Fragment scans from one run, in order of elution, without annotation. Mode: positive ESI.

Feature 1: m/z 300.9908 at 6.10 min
[151.0716:9999]
[164.9193:4959]
[195.1728:3188]
[205.0751:1262]
[207.0700:1222]
[237.1476:957]
[240.2303:1871]
[255.1000:1151]
[283.0969:2445]
[283.1304:2356]

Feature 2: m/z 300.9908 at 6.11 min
[195.1171:1478]
[199.0787:1142]
[200.1605:1008]
[201.1062:783]
[203.2103:869]
[255.1539:1382]
[259.0906:949]
[282.2811:1413]
[283.1263:9999]
[284.1237:2717]

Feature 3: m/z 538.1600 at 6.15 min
[149.0435:7568]
[281.0489:5629]
[283.0462:6069]
[299.0591:8110]
[300.0591:3874]
[301.0564:9999]
[346.9711:3200]
[378.8838:6288]
[417.0309:6157]
[460.9471:3923]

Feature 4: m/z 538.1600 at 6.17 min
[281.0317:687]
[283.0124:1058]
[477.8782:2414]
[495.8339:581]
[496.8469:4611]
[497.8236:1949]
[505.0889:3064]
[514.8495:649]
[520.1622:1784]
[521.1574:9999]

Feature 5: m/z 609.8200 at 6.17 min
[149.0437:1285]
[221.0826:2634]
[239.0929:1218]
[281.0491:1283]
[285.0073:3359]
[299.0594:1922]
[355.0668:9999]
[400.9821:1010]
[415.0333:953]
[418.9910:627]

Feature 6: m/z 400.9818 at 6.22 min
[300.2396:2058]
[306.8416:1349]
[327.1942:1335]
[355.0549:1044]
[359.9099:1754]
[371.2681:2375]
[383.0875:9999]
[384.0464:3320]
[386.0452:2262]
[392.7531:2419]

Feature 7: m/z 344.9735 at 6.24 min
[109.1005:2232]
[156.8864:1535]
[174.8972:4118]
[268.8829:4370]
[269.9773:1395]
[275.1172:1423]
[286.8933:6161]
[326.0691:2636]
[327.0704:9999]
[344.9721:1584]

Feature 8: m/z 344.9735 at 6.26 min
[250.9354:1257]
[275.1168:558]
[285.1920:793]
[299.1176:431]
[301.2046:454]
[309.1825:809]
[326.1811:1932]
[327.0936:9999]
[328.1187:1640]
[328.9931:1456]

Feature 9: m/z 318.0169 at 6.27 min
[106.0857:4587]
[151.0712:9999]
[186.0793:1595]
[201.8698:1638]
[222.8110:1664]
[300.2508:9069]
[305.0891:1627]

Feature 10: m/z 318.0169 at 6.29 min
[151.0528:455]
[203.9273:407]
[276.9706:420]
[299.2724:527]
[300.1801:9999]
[301.1375:2539]

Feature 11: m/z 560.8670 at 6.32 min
[158.8925:9999]
[424.8775:1371]
[447.1588:1711]
[500.9618:1578]
[519.8694:1860]
[542.3749:2614]
[543.2609:6835]
[544.1685:3525]
[551.7640:2140]
[552.3935:1424]

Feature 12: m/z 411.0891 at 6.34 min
[297.0776:4004]
[365.3258:1255]
[367.2611:1073]
[369.1552:2954]
[369.9928:2866]
[381.2054:1050]
[382.9822:1825]
[393.0986:9999]
[394.0027:5717]
[401.7856:1340]

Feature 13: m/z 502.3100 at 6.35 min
[121.0276:9633]
[133.0849:7034]
[158.9623:9658]
[174.0609:4891]
[291.9370:9906]
[295.2190:4606]
[361.2730:9999]
[362.9084:5527]
[385.9202:5282]
[485.1234:6212]

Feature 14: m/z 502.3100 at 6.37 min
[361.1958:5302]
[442.0370:1626]
[460.8549:8481]
[461.8725:8378]
[478.8492:1869]
[479.8610:1628]
[484.1490:7255]
[485.1272:9999]
[485.9118:2317]
[493.4367:3288]

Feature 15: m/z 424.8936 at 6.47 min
[158.9403:9999]
[311.0045:592]
[330.9583:975]
[384.0186:866]
[406.1602:1709]
[407.1589:3913]
[408.1506:422]

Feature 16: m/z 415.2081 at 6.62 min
[119.0514:9999]
[126.9480:713]
[133.0732:570]
[277.1003:721]
[295.0781:3081]
[397.1708:1731]
[398.0865:531]

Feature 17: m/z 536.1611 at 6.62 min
[149.0436:4399]
[167.0540:1350]
[221.0825:1086]
[223.0618:893]
[281.0489:6576]
[299.0593:9999]
[344.9735:2433]
[359.0257:1518]
[415.0329:3571]
[520.9136:934]

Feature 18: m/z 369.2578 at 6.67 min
[165.0396:1927]
[195.0545:2015]
[209.0698:2451]
[247.1573:666]
[255.1129:8935]
[277.2144:818]
[299.1364:9999]
[327.2082:654]
[351.1697:2561]
[352.1191:680]

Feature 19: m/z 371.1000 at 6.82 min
[91.0566:1744]
[165.0868:9071]
[166.0916:3154]
[195.0975:2082]
[196.1006:1316]
[233.1484:1545]
[268.9755:1241]
[285.0072:9999]
[301.1165:1736]
[371.0998:2355]

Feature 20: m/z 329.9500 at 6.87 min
[252.0135:626]
[253.9962:1280]
[270.1267:617]
[283.2689:688]
[286.1332:630]
[288.8902:3803]
[311.2099:6596]
[312.1297:9999]
[313.0874:7128]
[321.3041:696]

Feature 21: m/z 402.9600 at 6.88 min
[195.0794:164]
[214.9030:108]
[283.2603:493]
[338.3471:103]
[344.9732:418]
[345.9734:462]
[384.0515:118]
[385.0543:137]
[386.9281:893]
[402.9556:9999]

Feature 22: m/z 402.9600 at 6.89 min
[283.2383:2289]
[308.9177:1918]
[343.0778:1252]
[359.1356:1485]
[384.2597:2207]
[385.1377:9999]
[386.0069:3579]
[386.9643:1368]
[387.9578:3938]
[394.3145:1432]

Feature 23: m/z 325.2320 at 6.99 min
[165.0211:541]
[209.0476:803]
[211.1028:3249]
[255.1103:9999]
[279.2171:453]
[307.1369:1194]

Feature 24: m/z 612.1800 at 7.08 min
[149.0436:2113]
[221.0824:2956]
[239.0919:1587]
[285.0067:3701]
[286.0078:1377]
[287.0034:2673]
[301.0593:1340]
[355.0659:5917]
[356.0657:3764]
[357.0645:9999]

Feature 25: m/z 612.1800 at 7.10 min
[355.0500:5654]
[356.0573:3532]
[357.0529:9999]
[498.0403:1424]
[570.9467:1300]
[579.1425:1185]
[594.3925:3342]
[595.1755:3408]
[595.9728:757]
[600.9297:936]

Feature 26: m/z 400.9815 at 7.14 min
[287.1299:1188]
[300.1203:1417]
[355.1873:1465]
[359.9968:991]
[365.2509:1599]
[371.1589:3366]
[382.2246:1399]
[383.1681:9999]
[384.1635:2451]
[385.9500:2328]

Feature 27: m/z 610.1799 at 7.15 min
[149.0434:1164]
[221.0822:2661]
[239.0927:1286]
[281.0488:1128]
[285.0071:3044]
[299.0593:1915]
[344.9731:640]
[355.0664:9999]
[400.9812:990]
[415.0318:820]

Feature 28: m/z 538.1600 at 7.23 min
[149.0435:6552]
[281.0490:5751]
[283.0460:5229]
[299.0591:9140]
[300.0600:3879]
[301.0563:9950]
[417.0309:5976]
[460.9464:9999]
[521.9136:9799]
[522.9114:6630]

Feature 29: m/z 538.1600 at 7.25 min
[281.0174:557]
[282.9833:788]
[477.7948:681]
[496.8130:1143]
[497.8346:477]
[505.0484:3137]
[519.3520:486]
[520.1774:4585]
[521.1133:9999]
[521.9166:585]

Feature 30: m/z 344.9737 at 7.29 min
[99.0435:1243]
[269.9769:1411]
[275.1181:857]
[288.2873:1946]
[309.0603:969]
[317.0941:857]
[326.0696:4755]
[327.0702:9999]
[327.1555:1236]
[344.9728:1564]

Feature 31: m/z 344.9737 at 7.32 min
[285.1266:529]
[299.1330:500]
[309.1718:529]
[315.1259:467]
[326.1051:1571]
[327.1364:9999]
[328.1764:1204]
[329.0497:562]

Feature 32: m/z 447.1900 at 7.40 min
[119.0846:9999]
[120.0879:4052]
[121.0912:906]
[133.0637:3581]
[134.0674:922]
[149.0586:3474]
[150.0618:2649]
[151.0729:1265]
[158.9629:937]
[361.0239:1027]

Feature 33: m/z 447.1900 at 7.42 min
[119.0363:3308]
[120.1049:1589]
[159.0169:648]
[327.1296:773]
[411.2580:947]
[417.1751:1666]
[429.1601:9999]
[430.1888:2048]
[431.0922:9247]
[437.8762:981]

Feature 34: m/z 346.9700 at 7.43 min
[108.0435:9999]
[158.9620:672]
[199.0375:471]
[239.0805:695]
[254.0412:495]
[273.1207:1194]
[318.0727:410]
[319.0939:582]
[329.0455:1473]
[329.1118:691]

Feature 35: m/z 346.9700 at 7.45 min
[108.0972:1095]
[287.1368:834]
[301.0809:805]
[303.2361:507]
[305.1035:509]
[311.2424:1210]
[315.1151:537]
[319.1726:690]
[329.1353:9999]
[330.0898:767]

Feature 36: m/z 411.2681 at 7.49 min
[133.0430:1377]
[261.1732:958]
[265.1534:1361]
[365.2051:6479]
[367.2293:1549]
[369.1827:1973]
[374.9883:1107]
[393.1561:9999]
[394.1433:2730]
[403.0130:926]

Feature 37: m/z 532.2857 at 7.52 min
[445.2661:1650]
[472.2652:2286]
[497.2024:2175]
[502.2454:5590]
[504.2695:2333]
[514.1685:9999]
[515.1576:9604]
[515.9126:1693]
[520.7769:1992]
[523.0236:3940]

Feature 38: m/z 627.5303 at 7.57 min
[269.2523:721]
[341.2754:9999]
[513.0533:633]
[567.3521:720]
[597.5632:657]
[605.2586:564]
[609.2076:3183]
[610.1959:2829]
[615.6320:1593]
[619.0254:1053]

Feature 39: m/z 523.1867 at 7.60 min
[443.0823:2116]
[463.1694:1488]
[467.2013:1667]
[481.9053:711]
[488.1074:2499]
[493.2253:742]
[504.3372:1649]
[505.1893:9198]
[506.1537:9999]
[514.1016:785]

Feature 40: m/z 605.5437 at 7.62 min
[265.2332:4144]
[469.0336:2099]
[491.2648:1257]
[569.3480:1423]
[570.3636:1238]
[571.3157:1680]
[587.2261:6821]
[588.1284:9999]
[589.0630:2319]
[597.0703:1463]

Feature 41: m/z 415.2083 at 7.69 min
[119.0431:9999]
[126.9624:629]
[133.0400:561]
[227.1122:412]
[277.0747:785]
[279.0660:470]
[295.0829:3132]
[397.1470:1844]

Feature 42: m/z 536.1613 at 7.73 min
[149.0437:4279]
[167.0542:1329]
[221.0824:914]
[281.0490:6049]
[299.0594:9999]
[341.0151:849]
[344.9737:2295]
[359.0260:1616]
[415.0330:3391]
[520.9140:1996]

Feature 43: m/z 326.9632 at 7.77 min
[233.0981:1584]
[251.0309:6620]
[256.2247:890]
[257.0899:710]
[267.2096:893]
[269.2353:1249]
[281.1518:1860]
[308.1748:739]
[309.1351:9999]
[310.1393:596]

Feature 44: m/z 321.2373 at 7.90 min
[221.0914:518]
[251.1151:9999]
[279.1130:1136]
[291.2318:934]
[303.1376:2293]
[303.9867:843]

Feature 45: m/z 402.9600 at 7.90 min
[283.2616:983]
[284.2654:181]
[289.1329:267]
[315.1313:227]
[333.1584:250]
[344.9723:345]
[345.9735:566]
[385.0596:268]
[386.9283:1142]
[402.9542:9999]

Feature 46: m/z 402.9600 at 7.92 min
[283.2623:1645]
[289.0969:935]
[333.1497:907]
[347.1294:1012]
[367.2509:882]
[384.3297:2749]
[385.1593:9999]
[386.0866:2702]
[387.1035:1778]
[388.0212:2190]

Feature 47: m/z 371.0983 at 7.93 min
[151.0712:1806]
[165.0869:5932]
[166.0909:3208]
[195.0972:1977]
[221.1483:1241]
[233.1491:2946]
[285.0072:9999]
[301.1156:4065]
[353.1711:2463]
[355.0654:3801]

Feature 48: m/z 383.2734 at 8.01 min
[165.0679:2822]
[209.0764:2654]
[247.1512:1125]
[269.1815:9999]
[313.1685:5053]
[337.2318:599]
[365.1897:594]

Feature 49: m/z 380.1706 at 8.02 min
[180.9786:1772]
[198.9883:973]
[200.7705:814]
[242.9520:1036]
[255.0242:840]
[265.1750:2020]
[286.0665:1219]
[299.0148:9999]
[309.2001:3029]
[362.1370:1041]

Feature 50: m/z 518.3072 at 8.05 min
[92.0518:1848]
[133.0647:2639]
[215.0906:2827]
[233.1484:1893]
[301.9745:1960]
[315.1054:9999]
[357.1151:1986]
[463.9357:1871]
[490.1025:2279]
[501.0690:5981]

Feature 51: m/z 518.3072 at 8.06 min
[431.2621:2494]
[442.2030:7114]
[455.2058:2047]
[472.2331:2446]
[482.2910:1604]
[483.2487:4360]
[500.2043:9428]
[501.1763:9999]
[507.3784:2073]
[509.3787:3403]

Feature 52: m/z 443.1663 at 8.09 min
[118.9976:4548]
[132.9628:2012]
[158.9928:2052]
[279.0493:2119]
[293.0767:1903]
[309.0650:3000]
[401.8972:1487]
[413.2011:2861]
[425.1636:9999]
[426.1447:1349]

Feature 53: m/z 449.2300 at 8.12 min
[315.1477:1391]
[389.1445:1490]
[393.0583:9999]
[403.1585:872]
[413.2585:749]
[419.3044:915]
[431.1459:8383]
[432.1504:9252]
[433.1445:1727]
[441.1473:884]

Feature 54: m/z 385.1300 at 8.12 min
[165.0870:9999]
[166.0798:892]
[166.0913:4333]
[202.9605:943]
[209.1128:1302]
[210.1169:923]
[220.9709:2477]
[248.1682:840]
[269.1698:2408]
[270.1732:3857]

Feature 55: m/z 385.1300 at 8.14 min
[220.9560:1198]
[269.1686:807]
[270.1566:1485]
[303.0405:9999]
[314.1919:813]
[367.2029:528]

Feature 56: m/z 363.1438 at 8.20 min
[151.0716:1103]
[233.1487:1642]
[251.0447:9999]
[281.1700:654]
[293.1695:792]
[307.1073:2364]
[317.2080:854]
[326.9641:799]
[344.9732:5888]
[345.1418:750]

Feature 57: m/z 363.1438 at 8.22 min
[99.0953:774]
[247.1047:2607]
[293.1609:1442]
[307.1544:7084]
[317.1883:1889]
[326.9850:3232]
[335.0828:1005]
[345.0959:9999]
[346.0935:1210]
[353.9856:763]

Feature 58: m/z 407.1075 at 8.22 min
[198.9631:2593]
[242.9526:6049]
[281.0406:673]
[325.0302:9999]
[407.1080:6337]

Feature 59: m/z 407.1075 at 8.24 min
[242.9693:547]
[324.9982:9999]
[337.2038:583]
[347.1742:543]
[361.2305:529]
[371.1622:676]
[389.1102:4279]
[390.1555:531]
[398.3325:739]
[407.1128:2966]

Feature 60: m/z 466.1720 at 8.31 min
[231.0748:679]
[276.2999:690]
[294.3131:7680]
[312.3243:2671]
[337.0221:2413]
[344.0919:626]
[389.0995:680]
[393.0822:9999]
[406.9389:1612]
[448.3168:795]

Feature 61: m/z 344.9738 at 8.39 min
[285.1431:2047]
[289.0387:927]
[309.1127:682]
[313.0950:684]
[315.0450:639]
[317.2370:681]
[326.2738:1482]
[327.1602:9999]
[328.1317:1316]
[328.9647:1271]

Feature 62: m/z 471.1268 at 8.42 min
[119.0741:285]
[371.2611:579]
[401.2130:767]
[411.2405:397]
[427.2226:314]
[441.2390:1650]
[452.3036:362]
[453.2133:2883]
[454.1852:863]
[471.1255:9999]

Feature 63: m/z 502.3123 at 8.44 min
[361.2749:5888]
[426.1930:1160]
[429.2494:1598]
[456.2466:1139]
[458.2179:1158]
[459.2857:1579]
[467.2458:1220]
[472.3664:1639]
[484.2437:9999]
[485.3163:8471]

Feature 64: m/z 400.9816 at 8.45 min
[119.0846:2514]
[120.0879:1406]
[195.1365:143]
[233.1493:213]
[254.9462:169]
[285.1204:151]
[331.1620:256]
[369.0510:1226]
[387.0615:1261]
[400.9814:9999]

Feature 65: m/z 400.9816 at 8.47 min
[119.0497:5483]
[120.0486:3891]
[265.0847:4331]
[319.0147:9672]
[331.1295:1662]
[345.0885:4384]
[369.0621:7646]
[383.1751:9999]
[384.1766:1892]
[385.9327:2091]

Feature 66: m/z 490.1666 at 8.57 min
[119.0150:6879]
[396.1833:1638]
[413.2207:6689]
[414.1892:1636]
[431.1880:8847]
[444.2357:2986]
[455.1824:1656]
[472.2164:9999]
[473.1737:9481]
[481.0708:1687]

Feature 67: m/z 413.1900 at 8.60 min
[119.0171:2079]
[132.9985:2978]
[223.2002:1913]
[239.1131:4011]
[251.0930:2783]
[267.1572:1243]
[279.1036:3020]
[383.2690:1943]
[395.1359:9999]
[396.1181:1600]

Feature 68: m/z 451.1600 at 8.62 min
[387.1771:4523]
[394.1508:891]
[395.0706:9999]
[433.1619:5102]
[434.1128:926]

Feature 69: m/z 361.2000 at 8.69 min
[91.0536:1385]
[92.0568:570]
[183.1366:5131]
[184.1399:9999]
[291.1898:592]

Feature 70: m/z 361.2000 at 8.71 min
[183.0578:2178]
[184.0940:3952]
[253.0559:462]
[269.1420:439]
[298.1696:942]
[315.1919:1584]
[316.1369:9999]
[326.9918:619]
[343.0832:3471]
[344.1696:767]

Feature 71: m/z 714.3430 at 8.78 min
[563.2191:1285]
[679.3792:930]
[696.3065:1655]
[697.3213:9999]
[698.1793:451]

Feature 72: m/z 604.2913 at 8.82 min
[467.1992:472]
[469.2094:851]
[485.1951:909]
[487.2596:519]
[513.1730:5722]
[531.1691:1866]
[543.2681:745]
[569.2742:9999]
[586.3629:1066]
[587.2678:5395]

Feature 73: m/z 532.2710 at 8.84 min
[411.0943:588]
[413.2158:677]
[441.1565:1805]
[459.1937:977]
[497.2274:8515]
[504.1323:710]
[514.2375:3276]
[515.2152:9999]
[523.4710:617]
[532.2750:1235]

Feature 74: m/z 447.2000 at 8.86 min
[119.0382:9999]
[132.9858:1330]
[150.9914:3591]
[279.0824:2054]
[295.0528:1114]
[327.1231:2016]
[413.1868:1302]
[429.2039:2812]
[430.1583:2026]
[431.0734:2486]

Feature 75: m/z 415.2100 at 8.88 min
[119.0292:9999]
[126.9615:718]
[133.0647:511]
[277.0434:695]
[295.0753:2678]
[397.1890:1798]
[398.2099:906]

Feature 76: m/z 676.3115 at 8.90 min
[491.3958:1778]
[541.3267:2013]
[557.1991:978]
[578.4642:1493]
[603.2465:3811]
[630.4476:905]
[640.4319:1141]
[641.3749:6489]
[658.2014:9999]
[659.3310:8573]

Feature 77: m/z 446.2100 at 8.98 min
[235.0889:446]
[298.1215:525]
[335.0631:503]
[400.2169:440]
[411.1624:889]
[428.2102:2995]
[429.1636:9999]
[430.0772:4487]
[436.9497:458]

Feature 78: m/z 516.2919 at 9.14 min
[429.2212:1094]
[456.2418:1200]
[460.3720:2756]
[473.1880:1189]
[481.1582:3557]
[486.3896:970]
[498.2375:7861]
[499.2051:9999]
[507.1583:1182]
[507.8562:1429]

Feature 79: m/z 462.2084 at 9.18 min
[427.1747:935]
[444.1821:3347]
[445.1583:9999]
[453.3782:991]

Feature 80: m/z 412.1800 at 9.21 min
[133.0003:879]
[133.9713:472]
[209.0888:1970]
[227.0591:6479]
[244.0989:486]
[356.2237:418]
[394.3237:1971]
[395.1611:9999]
[412.1783:1390]

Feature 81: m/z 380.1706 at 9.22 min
[151.0715:554]
[227.1237:419]
[233.1493:1084]
[265.1752:9999]
[266.1787:1914]
[303.2271:452]
[309.2010:2964]
[310.2041:637]
[333.2371:702]

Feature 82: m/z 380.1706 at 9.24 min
[265.1383:9999]
[266.1164:2839]
[286.0290:1837]
[303.1927:1130]
[309.1523:4990]
[310.1623:1870]
[333.2663:1089]
[334.2066:699]
[362.2327:1274]
[363.0874:3044]

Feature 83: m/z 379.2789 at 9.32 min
[233.1109:417]
[265.1439:9999]
[303.1964:1670]
[309.1537:6059]
[333.1941:1465]
[343.1550:485]
[349.2829:950]
[361.1578:2276]
[362.1078:729]

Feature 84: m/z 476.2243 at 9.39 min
[119.0173:2499]
[135.0084:1323]
[265.0721:751]
[339.1025:715]
[382.1420:2387]
[399.1501:1103]
[420.2192:1626]
[441.2267:957]
[458.3290:2002]
[459.1832:9999]

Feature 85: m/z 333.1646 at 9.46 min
[239.0412:1871]
[259.0771:1365]
[277.0950:1921]
[287.1141:1537]
[297.1482:2051]
[298.1405:1565]
[314.2051:1844]
[315.1658:9999]
[316.1364:2359]
[333.1687:5776]

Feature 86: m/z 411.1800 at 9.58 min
[110.9994:1262]
[132.9831:9999]
[243.0638:6557]
[261.0974:3047]
[293.1100:759]
[305.0876:703]
[317.0874:1075]
[355.1603:1327]
[393.1922:3022]
[411.1835:1717]

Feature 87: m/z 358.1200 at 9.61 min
[149.0010:886]
[194.0147:439]
[269.0830:641]
[277.0713:1542]
[294.0989:1195]
[295.0784:5458]
[312.0932:6474]
[322.0573:429]
[340.0591:9999]
[341.1339:1166]

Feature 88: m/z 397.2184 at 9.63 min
[132.9897:1401]
[173.0155:1799]
[185.0347:3193]
[195.0323:2124]
[265.0983:4189]
[269.1082:1559]
[283.0944:1221]
[327.0971:1216]
[369.1645:2191]
[379.1624:9999]

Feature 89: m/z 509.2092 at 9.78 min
[341.0989:695]
[381.1562:7304]
[422.2128:620]
[424.2097:782]
[453.1733:2049]
[463.1852:1203]
[474.1649:2776]
[481.2040:642]
[491.2555:5600]
[492.1814:9999]

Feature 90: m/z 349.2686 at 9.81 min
[197.0780:444]
[235.1335:1418]
[279.1464:9999]
[303.1661:1129]
[305.1807:696]
[317.0815:2154]
[321.1371:423]
[331.1304:1849]

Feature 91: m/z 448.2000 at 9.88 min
[372.1858:929]
[392.1323:893]
[393.1944:562]
[402.1376:688]
[413.2172:1274]
[429.3406:692]
[430.2348:6928]
[431.2077:9999]
[432.0760:890]
[439.3858:1980]

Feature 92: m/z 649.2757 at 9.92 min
[512.1896:4270]
[514.2341:3584]
[530.2097:5947]
[532.2217:2347]
[558.1683:9999]
[576.1606:9550]
[614.2717:6401]
[619.3315:1621]
[631.2168:7197]
[632.2941:9066]

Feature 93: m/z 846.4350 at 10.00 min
[415.2092:9999]
[432.1710:5995]
[586.5922:555]
[661.7366:1535]
[747.3714:435]
[810.4697:449]
[811.6825:1124]
[827.7739:760]
[828.6331:1279]
[829.6898:476]

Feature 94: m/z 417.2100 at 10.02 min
[119.0268:9999]
[120.0410:6747]
[121.0269:1841]
[126.9709:704]
[278.0614:514]
[279.0710:847]
[295.0903:542]
[296.0970:1775]
[297.0959:2685]
[399.1699:495]

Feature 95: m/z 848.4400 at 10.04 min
[416.2466:2925]
[417.0717:2451]
[433.3320:1983]
[649.5699:6332]
[662.8035:1983]
[663.6619:8544]
[767.3185:2419]
[813.3959:6855]
[830.5688:9999]
[831.3718:8056]

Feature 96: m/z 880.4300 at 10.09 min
[450.3300:2588]
[620.6663:956]
[665.2485:9999]
[695.6567:1847]
[711.5648:937]
[793.5321:1361]
[836.6687:1126]
[845.5671:4043]
[862.4142:3996]
[863.4465:3061]

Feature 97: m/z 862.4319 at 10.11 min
[651.6283:3288]
[677.4949:9999]
[695.4257:4072]
[761.5754:1199]
[775.5612:1413]
[802.6028:1206]
[827.5229:8276]
[844.4932:8178]
[845.4376:4697]
[862.4287:6113]

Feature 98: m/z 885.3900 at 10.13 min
[121.9182:543]
[214.0411:455]
[283.0170:9999]
[427.0938:448]
[454.1881:1407]
[455.1934:807]
[474.0360:469]
[603.5281:1811]
[625.5060:801]
[827.1096:480]

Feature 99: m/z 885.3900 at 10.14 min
[282.9583:2394]
[453.1770:6869]
[454.1647:9999]
[455.1727:7177]
[603.5980:1120]
[624.6329:602]
[625.5325:5029]
[850.4026:424]
[867.3349:1172]
[868.3484:451]

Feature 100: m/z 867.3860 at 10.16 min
[283.0477:1028]
[437.2153:8363]
[453.1949:9999]
[585.6427:2505]
[607.6104:2479]
[668.5615:603]
[682.6780:829]
[807.7053:717]
[849.4031:5556]
[850.4480:2419]

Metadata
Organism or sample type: Homo sapiens
Instrument: LTQ Orbitrap Velos
Preparation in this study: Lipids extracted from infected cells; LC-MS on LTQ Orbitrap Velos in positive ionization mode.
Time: 72 h post-infection
Dose: MOI 5
Method: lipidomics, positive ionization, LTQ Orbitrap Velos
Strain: 2B4
Material: cells
Treatment: icSARS-CoV delta ORF6 mutant infection
Data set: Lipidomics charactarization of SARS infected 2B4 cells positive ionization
